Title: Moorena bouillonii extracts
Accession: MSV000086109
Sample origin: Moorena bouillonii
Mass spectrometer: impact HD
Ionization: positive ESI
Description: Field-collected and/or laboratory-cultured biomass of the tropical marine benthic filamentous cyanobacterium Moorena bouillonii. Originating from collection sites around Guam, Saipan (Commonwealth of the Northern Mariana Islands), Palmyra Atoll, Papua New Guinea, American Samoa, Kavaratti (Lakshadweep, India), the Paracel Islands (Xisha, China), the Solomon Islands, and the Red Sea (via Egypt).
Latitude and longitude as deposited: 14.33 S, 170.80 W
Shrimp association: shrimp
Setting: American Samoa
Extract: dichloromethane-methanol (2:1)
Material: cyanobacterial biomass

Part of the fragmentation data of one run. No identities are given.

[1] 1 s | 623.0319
70-100%: [623.0317 540.0040]
30-70%: [558.0143 477.9853]
10-30%: [475.9894 455.9826 415.9663 413.9703 393.9636 331.9439]
0-10%: [541.0065 478.9851 457.9781 395.9598 373.9569 353.9462 351.9516 290.9153 289.9301]

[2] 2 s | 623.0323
70-100%: [623.0317 540.0038]
30-70%: [477.9853]
10-30%: [558.0156 475.9900 455.9827 415.9660 413.9710 393.9634 331.9436]
0-10%: [541.0068 478.9852 457.9782 395.9586 373.9563 353.9467 351.9508 333.9398 329.9492 291.9260 289.9309 287.9352 269.9233]

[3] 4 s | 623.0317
70-100%: [623.0318 540.0045]
30-70%: [477.9853]
10-30%: [558.0157 475.9895 455.9828 415.9653 413.9715 393.9637 331.9442]
0-10%: [541.0072 478.9811 457.9790 395.9610 373.9568 353.9455 351.9510 291.9260 290.9160 289.9316 269.9232]

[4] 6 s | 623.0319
70-100%: [623.0319 540.0038]
30-70%: [558.0150 477.9850]
10-30%: [541.0070 475.9901 455.9828 415.9660 413.9707 393.9635 331.9444]
0-10%: [478.9847 457.9789 373.9576 353.9469 351.9512 291.9266 290.9159 289.9311 269.9235]

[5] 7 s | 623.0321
70-100%: [623.0320 540.0042]
30-70%: [477.9857]
10-30%: [558.0152 541.0076 475.9897 455.9836 415.9662 413.9711 393.9633 331.9440]
0-10%: [478.9832 457.9787 395.9595 373.9568 353.9464 351.9507 333.9398 329.9485 290.9161 289.9314 287.9355 269.9237]

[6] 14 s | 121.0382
70-100%: [105.0413 103.0252]
30-70%: [79.0217 77.0059]
10-30%: [105.0170 95.0189]
0-10%: [121.0387 106.0445 106.0186 104.0293 102.0199 94.0096 91.0233 81.0043 78.0112]

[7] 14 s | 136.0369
70-100%: [119.0083 103.0255]
30-70%: [136.0374 121.0380 91.0237]
10-30%: [95.0192 94.0098 93.0394 91.9935 77.0057]
0-10%: [120.0107 119.9911 118.0378 110.0071 109.0210 106.0188 105.0163 102.0167 82.0079]

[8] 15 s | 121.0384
70-100%: [105.0413 103.0253]
30-70%: [79.0219 77.0061]
10-30%: [105.0156]
0-10%: [106.0453 104.0289 102.0167 95.0190 91.0229 80.9998 80.0252 78.0087 72.9035 65.0050]

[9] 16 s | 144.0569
70-100%: [144.0562]
30-70%: [117.0321 115.0273]
10-30%: [142.0404 128.0323 118.0397 116.0314 113.0024 103.0250 91.0245]
0-10%: [129.0303 127.0270 126.0119 111.9937 102.0192 96.9802 92.0266 90.0152 89.0061]

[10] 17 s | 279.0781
70-100%: [124.0608]
30-70%: [204.0255 155.9888 108.0162]
10-30%: [279.0781 213.0960 186.0133 92.0191]
0-10%: [277.0021 261.9788 214.0993 206.0231 205.0276 196.0688 187.0157 162.0699 157.9846 156.9920 125.0636 125.0454 123.0523 122.0449 110.0321 109.0198 107.0317 95.0307 93.0251 65.0050]

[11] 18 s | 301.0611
70-100%: [165.0666]
10-30%: [301.0605 195.0795 163.0492 105.0413]
0-10%: [284.1863 282.1729 257.1134 229.0832 216.1043 213.0841 177.0687 164.0543 158.0360 152.0497 145.0294 136.0371 134.0736 130.0388 123.0930 121.0380 114.1010 103.0254 102.0605 100.0819 99.0153 81.0370 79.0209]

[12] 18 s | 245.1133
70-100%: [154.0508 120.0542]
30-70%: [98.0308]
10-30%: [172.0906 153.0427 105.0410 70.0314]
0-10%: [245.1143 217.1154 189.1160 186.0930 176.0840 174.0667 173.0950 172.0679 155.0538 148.0582 137.0454 131.0221 127.0243 126.0534 125.0445 124.0596 121.0569 112.0000 104.0290 103.0255 91.0238]

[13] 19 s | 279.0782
70-100%: [124.0608]
30-70%: [204.0257 155.9887 108.0162 92.0192]
10-30%: [277.0031 213.0960 186.0130]
0-10%: [279.0782 261.9796 214.0996 206.0235 205.0293 196.0734 157.9863 156.9906 125.0631 125.0459 123.0522 122.0448 110.0326 109.0197 107.0320 105.0415 95.0302 93.0243 80.0175 65.0039]

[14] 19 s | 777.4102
70-100%: [178.1022]
10-30%: [459.2085 179.1053]
0-10%: [777.4091 759.3970 601.3311 600.3261 460.2105 441.1965 390.2308 326.1283 320.1945 319.1914 308.1154 291.1935 282.1203 222.0588 180.1078 163.0758 150.0685 88.0448]

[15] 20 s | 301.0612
70-100%: [259.9798]
10-30%: [261.9809 260.9850 163.0506 105.0417]
0-10%: [272.0434 257.1114 247.0734 231.1295 182.0635 165.0645 151.0083 144.0538 132.0581 121.0390 106.0435 103.0237 84.9278 81.0376]

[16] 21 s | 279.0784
70-100%: [277.0020 261.9779 124.0615 105.0414]
30-70%: [204.0251 155.9879 108.0161]
10-30%: [277.1558 262.9796 246.1687 213.0952 196.0799 186.0134 122.0455 92.0185 91.0232]
0-10%: [279.0801 228.0712 205.0289 156.9898 125.0634 125.0442 123.0546 121.0390 110.0317 106.0460 103.0250 95.0305]

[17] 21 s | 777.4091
70-100%: [178.1026]
10-30%: [777.4077 473.2251 179.1052]
0-10%: [760.3969 759.4045 600.3223 475.2326 474.2278 460.2122 459.2059 455.2120 376.2178 340.1409 319.1885 308.1172 306.1722 305.1751 292.1962 291.1896 282.1206 277.1768 236.0771 165.0879 164.0849 163.0786 150.0669 88.0446]

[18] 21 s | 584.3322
70-100%: [148.0885]
10-30%: [375.2189 347.2236 210.0944 149.0921 134.0714]
0-10%: [584.3321 558.0159 389.2345 376.2224 361.2437 359.1856 348.2285 277.1517 276.1466 275.1214 211.0987 195.1011 194.0991 179.0503 154.0994 151.0704 150.0680 137.0353 135.0748 133.0625]

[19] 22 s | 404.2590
70-100%: [136.0370]
10-30%: [404.2587 137.0213]
0-10%: [386.2477 251.1857 138.0235 121.0376 119.0087]

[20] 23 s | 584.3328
70-100%: [148.0888]
30-70%: [134.0716]
10-30%: [375.2192 347.2235 276.1457 210.0943 150.0680]
0-10%: [584.3317 558.0109 404.2577 376.2264 359.1875 349.2291 348.2249 277.1479 211.0971 195.1023 194.0994 179.0484 164.0842 156.0786 151.0695 149.0912 137.0352 136.0386 135.0740 133.0647 128.0815]

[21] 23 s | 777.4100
70-100%: [178.1024]
30-70%: [473.2240]
10-30%: [777.4110 474.2278 179.1051 164.0846]
0-10%: [759.4022 475.2280 456.2162 455.2119 420.2422 377.2203 376.2156 358.1563 340.1444 323.1864 312.1490 308.1157 306.1786 305.1748 278.1813 277.1779 236.0755 210.0943 208.0793 165.0893 134.0558 88.0448]

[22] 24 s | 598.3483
70-100%: [148.0887]
10-30%: [389.2362 361.2399 210.0950 194.0981 149.0921]
0-10%: [598.3469 390.2384 373.2038 362.2427 290.1632 275.1266 211.0981 195.1014 179.0498 168.1164 150.0681 137.0357 133.0629 128.0815]

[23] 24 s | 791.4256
70-100%: [178.1022]
10-30%: [791.4258 473.2240 179.1055]
0-10%: [773.4163 475.2286 474.2273 456.2161 455.2134 434.2598 390.2306 358.1555 340.1442 319.1907 312.1481 291.1951 236.0748 210.0943 176.0489 163.0770 88.0446]

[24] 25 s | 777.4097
70-100%: [473.2231 178.1022 164.0855]
30-70%: [474.2278]
10-30%: [777.4114 455.2112 376.2139 358.1556 340.1452 305.1745 277.1780 236.0768 88.0450]
0-10%: [759.4012 586.3094 475.2283 456.2183 420.2447 306.1777 278.1837 210.0959 208.0776 179.1046 176.0512 165.0891 150.0679 144.0419 98.0304]

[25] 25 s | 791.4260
70-100%: [178.1022]
10-30%: [473.2238 179.1056]
0-10%: [791.4241 773.4133 474.2281 456.2166 455.2144 434.2587 390.2307 358.1571 340.1447 319.1911 291.1947 236.0762 210.0939 208.0783 176.0504 163.0774 88.0448]

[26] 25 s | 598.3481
70-100%: [148.0886]
10-30%: [389.2357 361.2400 210.0947 194.0984 149.0919]
0-10%: [598.3467 390.2391 373.2041 362.2433 291.1659 290.1627 275.1264 211.0971 195.1018 179.0502 168.1161 150.0680 137.0346 133.0630]

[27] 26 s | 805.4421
70-100%: [419.2475 178.1019]
30-70%: [596.3318 391.2526 373.2042]
10-30%: [597.3360 420.2516 392.2551 387.1845 374.2048 320.1751 210.0948 179.1047 164.0850 150.0676]
0-10%: [805.4369 746.3611 502.2621 501.2552 473.2223 455.2147 413.2078 388.1847 224.1086 222.0971 194.0965 161.0383 151.0731]

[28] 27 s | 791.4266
70-100%: [178.1022]
10-30%: [473.2245 179.1052]
0-10%: [791.4240 788.5218 773.4239 542.3555 475.2310 474.2288 456.2135 455.2117 390.2321 358.1552 340.1469 319.1904 291.1948 236.0759 210.0945 208.0775 176.0490 163.0781 88.0443]

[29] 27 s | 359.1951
70-100%: [177.0679]
10-30%: [257.2149 207.0809]
0-10%: [356.9083 298.1666 256.2156 247.9147 178.0715 171.1722 170.1705 142.1355 121.0036 105.0416]

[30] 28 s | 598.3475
70-100%: [148.0887]
10-30%: [389.2338 361.2408 210.0953 194.0983 149.0910]
0-10%: [598.3434 558.0173 391.2442 390.2393 363.2446 362.2418 290.1640 179.0497 150.0661 133.0664]

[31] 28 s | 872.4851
70-100%: [663.3764 472.2761]
30-70%: [664.3789 444.2808 148.0887]
10-30%: [872.4863 473.2806 401.1998 345.2079 164.0853]
0-10%: [666.3877 665.3839 636.3836 635.3790 619.3824 486.2956 474.2805 445.2830 402.2054 373.2043 346.2110 276.1470 251.1600 210.0947 194.0992 180.0797 152.0854 149.0920]

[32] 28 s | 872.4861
70-100%: [663.3757 472.2767]
30-70%: [664.3802 473.2793 444.2805 345.2077 148.0886]
10-30%: [872.4824 401.1998 276.1460 164.0852]
0-10%: [665.3797 635.3801 619.3840 486.2930 474.2833 458.2957 445.2849 402.2006 373.2056 359.2241 346.2131 277.1501 251.1590 210.0947 194.0974 180.0813 149.0925]

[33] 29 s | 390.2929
70-100%: [290.1991]
30-70%: [204.1566 177.0681 149.0000 105.0417]
10-30%: [291.2017 276.1832 218.1719 176.1228 106.0444]
0-10%: [277.1840 272.1831 219.1756 207.0819 178.0732 177.1273 150.0033 93.0394]

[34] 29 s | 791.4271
70-100%: [178.1016]
30-70%: [501.2565 164.0847]
10-30%: [791.4278 729.9320 502.2536 483.2362 473.2210 386.1906 362.1976 326.1300 291.1567 263.1629 239.1614]
0-10%: [788.5190 770.5062 711.9308 622.0242 602.0223 579.3205 542.3596 539.9924 391.2327 363.2625 327.1367 179.1073 156.1197 134.0574]

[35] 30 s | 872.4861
70-100%: [663.3766 472.2766 148.0887]
30-70%: [664.3792 486.2932 444.2802 345.2083]
10-30%: [872.4862 636.3827 635.3820 487.2951 473.2804 458.2973 445.2813 401.2003 359.2246 194.0987 164.0846]
0-10%: [665.3846 474.2816 373.2027 346.2101 290.1634 276.1461 210.0948 166.1012 149.0916 134.0711]

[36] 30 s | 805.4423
70-100%: [178.1021]
10-30%: [805.4421 501.2551 179.1054]
0-10%: [788.4373 787.4268 503.2643 502.2625 484.2533 483.2415 441.1967 420.2477 386.1870 376.2152 326.1292 308.1164 306.1768 305.1736 298.1301 277.1782 238.1288 222.0597 194.0619 180.1092 163.0778 88.0444]

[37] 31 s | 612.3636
70-100%: [148.0892]
10-30%: [375.2184 347.2256 276.1466 238.1288 196.0797 149.0931]
0-10%: [612.3631 403.2480 376.2226 348.2268 194.0978 165.0365 150.0685 134.0717 133.0635]

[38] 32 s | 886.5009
70-100%: [677.3920 486.2928]
30-70%: [678.3951 487.2966 148.0887]
10-30%: [886.5002 679.3983 458.2972 401.2003 359.2249 290.1628 164.0849]
0-10%: [680.4021 649.3923 633.4035 488.2986 484.2760 460.3017 459.3002 402.2029 387.2214 360.2276 291.1670 265.1772 210.0942 194.0992 166.1003 149.0918]

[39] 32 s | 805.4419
70-100%: [178.1024]
30-70%: [501.2563]
10-30%: [805.4425 179.1055]
0-10%: [788.4282 787.4333 622.0256 503.2630 502.2607 484.2508 483.2459 420.2476 386.1895 376.2151 368.1768 327.1344 326.1277 305.1758 298.1326 277.1776 238.1304 222.0591 194.0630 180.1106 164.0853 163.0779 150.0693 88.0448]

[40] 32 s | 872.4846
70-100%: [663.3754 148.0879]
30-70%: [872.4877 664.3787 635.3828 486.2915 473.2804 472.2749]
10-30%: [665.3771 636.3843 487.2968 459.3104 458.2954 445.2838 444.2809 401.2000 359.2267 345.2047 276.1457 210.0925 194.1000 164.0853]
0-10%: [387.2177 346.2147 251.0752 150.0676 134.0729 114.0997]

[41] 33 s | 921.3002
70-100%: [100.0830]
30-70%: [921.3015 885.3248]
10-30%: [887.3225 886.3234 708.4067 517.3096 178.1024]
0-10%: [917.5256 888.3214 863.2947 862.2947 861.3004 709.4095 707.4064 577.0593 541.0921 518.3058 516.3083 489.3109 488.3088 389.2372 320.1747 267.1930 200.0195 179.1076 164.0833 101.0856]

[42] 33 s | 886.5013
70-100%: [677.3918 486.2928]
30-70%: [678.3951 487.2957 458.2968 359.2243 148.0887]
10-30%: [679.3978 401.2005 290.1629 164.0854]
0-10%: [886.5013 680.4008 649.3964 633.4023 488.2993 484.2770 459.2995 402.2041 387.2210 360.2279 291.1662 274.1305 265.1781 210.0945 194.0987 166.1004 149.0920]

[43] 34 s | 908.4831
70-100%: [908.4825]
10-30%: [733.3799]
0-10%: [873.3344 871.3359 735.3851 734.3853 718.3828 717.3832 715.3768 702.3599 701.3558 689.3447 688.3407 687.3392 619.3114 617.2973 506.2980 345.2018 148.0890 114.1017]

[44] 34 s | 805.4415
70-100%: [501.2561 178.1020]
30-70%: [502.2595 326.1289 164.0855]
10-30%: [805.4435 483.2432 386.1895 376.2146 305.1754 277.1784 222.0614 194.0623 179.1056 88.0443]
0-10%: [787.4274 614.3451 503.2661 484.2492 420.2463 387.1926 368.1752 308.1145 278.1845 238.1271 165.0878 150.0687 98.0305]

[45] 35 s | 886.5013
70-100%: [677.3918 486.2928]
30-70%: [678.3953 487.2959 458.2975 359.2246 148.0887]
10-30%: [401.2001 290.1626 164.0853]
0-10%: [886.4996 679.3992 649.3969 633.3999 488.2982 484.2773 460.3021 459.2999 402.2044 387.2213 360.2281 291.1653 265.1776 210.0947 194.0986 166.1017 165.0881 149.0917]

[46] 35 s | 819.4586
70-100%: [178.1022]
30-70%: [501.2565]
10-30%: [819.4569 179.1057]
0-10%: [801.4467 503.2602 502.2589 483.2452 434.2600 391.2351 390.2330 386.1909 327.1322 326.1283 320.1956 319.1896 292.1992 291.1947 238.1281 222.0598 194.0616 163.0775 88.0446]

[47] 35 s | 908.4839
70-100%: [908.4836]
10-30%: [733.3801 114.0998]
0-10%: [875.3463 874.3402 873.3481 872.3492 871.3376 735.3859 734.3862 717.3938 716.3799 701.3594 689.3475 688.3421 687.3384 620.3060 619.3094 555.1010 486.2875 485.2810 214.0363 194.0998 165.0852 149.0927 148.0889 115.1038 100.0828]

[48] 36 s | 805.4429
70-100%: [501.2557]
30-70%: [502.2601 164.0852]
10-30%: [805.4415 483.2433 386.1891 376.2148 326.1273 305.1741 277.1784 194.0613 178.1023 88.0445]
0-10%: [787.4305 766.3213 503.2644 484.2462 420.2423 387.1914 377.2204 327.1314 278.1825 238.1271 222.0603 179.1065 165.0887 144.0409 98.0305]

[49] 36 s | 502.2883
70-100%: [164.0850]
30-70%: [212.1105 184.1134]
0-10%: [375.2276 311.1822 213.1131 185.1170 165.0880 156.1154 149.0599 121.0373 109.0754 70.0319]

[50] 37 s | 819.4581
70-100%: [178.1021]
10-30%: [501.2560 179.1053]
0-10%: [819.4571 801.4454 503.2640 502.2595 483.2462 434.2587 390.2309 386.1877 368.1779 326.1292 319.1911 298.1332 291.1943 238.1282 222.0600 194.0624 163.0775 150.0677 88.0447]

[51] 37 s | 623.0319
70-100%: [623.0315 540.0043]
30-70%: [477.9851]
10-30%: [558.0153 475.9902 455.9817 415.9662 413.9706 393.9634]
0-10%: [541.0056 478.9871 457.9778 373.9568 353.9474 351.9507 331.9441 290.9160 289.9315 148.0882]
